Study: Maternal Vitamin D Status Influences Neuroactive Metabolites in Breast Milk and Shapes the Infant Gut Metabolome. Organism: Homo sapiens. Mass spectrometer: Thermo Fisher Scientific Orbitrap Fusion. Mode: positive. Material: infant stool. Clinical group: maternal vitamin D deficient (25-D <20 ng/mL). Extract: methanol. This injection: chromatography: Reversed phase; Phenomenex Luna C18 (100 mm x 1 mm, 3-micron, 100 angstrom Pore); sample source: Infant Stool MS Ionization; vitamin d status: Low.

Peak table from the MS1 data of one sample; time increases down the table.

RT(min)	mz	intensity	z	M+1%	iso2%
30.08	139.9879	1.2e5	-	-	-
30.09	112.0180	6.2e4	-	-	-
30.10	647.5115	5.3e4	1	35	-
30.11	434.3013	4.7e4	1	22	-
30.11	115.9641	1.5e4	-	-	-
30.11	641.5710	1.5e4	-	-	-
30.13	123.9644	1.6e4	-	-	-
30.17	550.6283	1.4e4	-	-	-
30.21	139.9879	1.2e5	-	-	-
30.21	434.3013	4.6e4	-	-	-
30.23	146.9803	1.0e5	-	-	-
30.23	112.0180	7.9e4	-	-	-
30.23	115.9641	1.7e4	-	-	-
30.30	184.9856	3.6e4	-	-	-
30.31	146.9803	1.0e5	-	-	-
30.31	112.0180	9.3e4	-	-	-
30.37	139.9879	1.2e5	-	-	-
30.42	112.0180	1.1e5	-	-	-
30.42	162.0761	9.0e4	-	-	-
30.42	336.3261	2.3e4	-	-	-
30.42	132.1020	2.3e4	-	-	-
30.42	550.6283	1.9e4	-	-	-
30.42	174.0761	1.5e4	-	-	-
30.42	160.0969	1.5e4	-	-	-
30.46	411.7973	1.6e4	-	-	-
30.47	531.4078	2.4e4	-	-	-
30.50	112.0180	8.3e4	-	-	-
30.56	146.9803	8.5e4	-	-	-
30.58	112.0180	1.1e5	-	-	-
30.58	550.6283	1.7e4	-	-	-
30.58	115.9641	2.2e4	-	-	-
30.59	139.9879	1.3e5	-	-	-
30.62	100.5100	4.1e4	-	-	-
30.63	112.0180	9.3e4	-	-	-
30.63	147.9311	5.7e4	-	-	-
30.63	547.4391	2.7e4	-	-	-
30.63	138.0174	2.3e4	-	-	-
30.64	111.5220	2.3e4	-	-	-
30.64	113.0168	1.8e4	-	-	-
30.66	146.9803	8.1e4	-	-	-
